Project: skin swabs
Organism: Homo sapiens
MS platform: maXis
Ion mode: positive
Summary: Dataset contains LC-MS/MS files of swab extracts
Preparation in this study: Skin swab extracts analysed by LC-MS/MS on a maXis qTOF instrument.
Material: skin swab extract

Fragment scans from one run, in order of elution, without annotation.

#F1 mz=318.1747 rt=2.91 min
# abundant
132.0789, 159.0929, 301.1540, 302.1502
# less abundant
82.0261, 96.0904, 130.0660, 135.1149, 170.0596, 187.0846, 248.1484, 267.1588, 272.1755, 306.1604

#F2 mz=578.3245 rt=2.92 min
# abundant
103.0377, 561.3131
# less abundant
129.0999, 133.0834, 175.0890, 177.1124, 191.0902, 216.1085, 318.1849, 371.1314, 524.2916, 562.3128, 575.2880, 575.6407

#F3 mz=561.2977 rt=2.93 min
# abundant
129.1015, 133.0865, 134.0904, 157.0985, 177.1068, 213.1238, 297.1277, 312.1568, 324.1383, 398.2337, 440.2160, 544.3240, 558.3445, 558.9363

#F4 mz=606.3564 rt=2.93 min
# abundant
133.0879, 173.1446, 177.1098, 317.1535, 505.2437, 551.2686, 591.3595
# less abundant
99.0408, 141.0947, 268.2000, 354.1316, 523.6305, 528.9162, 550.2831

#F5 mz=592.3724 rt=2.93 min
# abundant
103.0364, 133.0885, 175.0981, 177.1008, 178.1238, 210.1425, 221.1341, 283.1755, 300.7011, 332.6986, 485.2920, 486.2638, 575.2947, 583.7105

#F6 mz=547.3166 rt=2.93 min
# abundant
133.0563, 188.0677, 198.1190, 214.1322, 252.1583, 285.1267, 294.1938, 429.7528, 436.2332, 471.2460, 531.3099, 544.8336, 545.7933, 547.3139

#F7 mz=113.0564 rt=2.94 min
# abundant
113.0597
# less abundant
83.0518, 95.0495

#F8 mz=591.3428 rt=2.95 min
# abundant
89.0597, 133.0847, 177.1121, 221.1350
# less abundant
103.0392, 222.1415, 235.1126, 265.1643, 309.1906, 353.2166, 503.2942, 547.3243, 575.2856, 587.7837

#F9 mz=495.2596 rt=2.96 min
# abundant
157.0964, 167.0807, 173.1240, 201.1280, 254.1615, 291.1229, 295.0601, 386.7107, 395.2239, 431.2591, 442.7506, 443.2418, 462.2543, 465.4812

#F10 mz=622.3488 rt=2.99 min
# abundant
103.0381, 133.0841, 163.0935, 175.0917, 177.1150, 605.3365, 606.3397
# less abundant
90.0617, 104.0416, 217.0868, 279.1386, 413.9733, 514.6027, 540.0003

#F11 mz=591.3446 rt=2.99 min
# abundant
133.0847, 177.1072, 294.1841, 575.3350
# less abundant
117.0902, 125.0605, 129.1029, 297.1656, 382.2354, 544.3452, 576.3369, 584.8043, 587.8284, 588.3893

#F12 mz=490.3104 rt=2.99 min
# abundant
129.1018, 147.1014, 262.0941, 473.2959, 488.3391
# less abundant
89.0524, 103.0722, 162.0926, 269.1009, 290.0959, 357.6764, 405.1607, 435.7616, 476.7684

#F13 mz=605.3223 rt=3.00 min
# abundant
93.0706, 103.0364, 133.0837, 147.0822, 169.1390, 187.1284, 201.1204, 309.1858, 400.1563, 500.2776, 529.3474, 558.8068, 591.3597, 602.9675

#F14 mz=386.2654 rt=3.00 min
# abundant
369.2479
# less abundant
89.0581, 117.0942, 133.0873, 147.1006, 189.0807, 205.1229, 227.0542, 257.1279, 293.2005, 331.1377, 342.1250, 368.2288, 369.2127

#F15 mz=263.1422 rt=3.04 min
# abundant
206.1389
# less abundant
97.1002, 170.1165, 188.1267, 207.1413, 227.1272, 245.1380
# low abundance
102.0552, 171.1041, 189.1109, 228.1278, 246.1424

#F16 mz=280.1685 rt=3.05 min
# abundant
227.1264, 245.1393
# less abundant
98.1039, 115.0726, 133.0993, 170.0864, 183.0791, 189.1125, 202.0493, 228.1484, 235.1521, 246.1401, 263.1492, 263.2061

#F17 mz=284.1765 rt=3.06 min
# abundant
85.0683, 112.1120, 182.1702, 211.1180, 219.1319, 228.1179, 233.0420, 266.1773
# less abundant
141.0663, 151.0062, 226.0529, 248.1666, 271.1801, 282.1656

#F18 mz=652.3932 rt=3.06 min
# abundant
102.1286, 133.0843, 147.0663, 175.0958, 177.1116, 178.0831, 181.0945, 199.1082, 284.1823, 306.1901, 551.2628, 635.3915, 636.3884, 649.3527

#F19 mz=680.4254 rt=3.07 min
# abundant
89.0609, 90.0548, 99.0552, 197.1276, 232.1187, 271.0943, 338.1820, 360.1072, 394.1759, 421.2592, 617.3386, 626.1309, 637.6652, 674.3983

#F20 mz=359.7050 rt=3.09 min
# abundant
89.0577, 133.0831, 232.1294, 351.1995
# less abundant
144.0788, 166.0865, 177.1123, 178.1139, 188.1013, 210.1174, 233.0692, 340.2072, 340.7113, 351.7051

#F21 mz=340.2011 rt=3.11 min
# abundant
89.0598, 133.0862, 177.1094
# less abundant
124.0786, 134.0915, 155.0993, 157.0830, 178.1192, 215.1213, 221.1370, 303.2719, 310.1998, 320.1771, 338.1930

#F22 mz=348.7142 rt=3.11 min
# abundant
89.0577, 133.0853, 177.1118, 188.1006, 199.1249
# less abundant
89.0792, 104.0465, 168.1056, 188.1241, 277.1396, 296.1782, 304.2120, 314.2148, 340.2079

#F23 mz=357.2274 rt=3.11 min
# abundant
133.0856, 166.0916, 177.1131, 340.2069, 340.7081
# less abundant
102.0713, 103.0394, 113.0625, 144.0795, 191.0903, 200.1705, 221.1366, 266.1619, 339.2286

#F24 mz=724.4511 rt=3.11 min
# abundant
724.4615
# less abundant
175.0945, 177.1111, 234.1297, 356.1268, 579.9209, 644.3459, 670.5682, 680.4201, 703.3342, 706.4024, 720.7056, 721.9522, 722.2240

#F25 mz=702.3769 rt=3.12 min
# abundant
120.0803, 134.0931, 214.1157, 269.1289, 372.1682, 405.6915, 409.1080, 448.3068, 459.2292, 483.9864, 505.1985, 520.3270, 564.6467, 693.3198

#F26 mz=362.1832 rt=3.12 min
# abundant
133.0847, 166.0880, 171.0649, 204.1167, 205.1541, 215.1368, 257.1483, 260.1108, 326.2297, 332.7099, 342.2237, 347.1996, 352.7049, 362.1868

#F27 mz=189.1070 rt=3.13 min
# abundant
171.1014
# less abundant
97.1019, 125.0950
# low abundance
107.0807, 125.9836, 126.0992, 133.1075, 143.1085, 153.0864, 154.0964, 172.1074

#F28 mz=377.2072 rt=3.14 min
# abundant
171.1006, 189.1124
# less abundant
125.0955, 133.0825, 172.1072, 190.1154
# low abundance
97.1007, 143.1012, 153.0948, 191.1169, 334.1975, 362.2256, 375.1741, 377.2039

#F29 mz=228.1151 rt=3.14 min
# abundant
139.0586, 181.1245, 209.0467
# less abundant
125.0996, 145.9300, 191.1467

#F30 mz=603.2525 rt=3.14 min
# abundant
227.0590, 415.1637
# less abundant
245.0677, 263.0804, 416.1663, 416.2144, 417.1646
# low abundance
209.0449, 217.0809, 228.0606, 456.1913, 456.2463, 563.4858, 586.3495
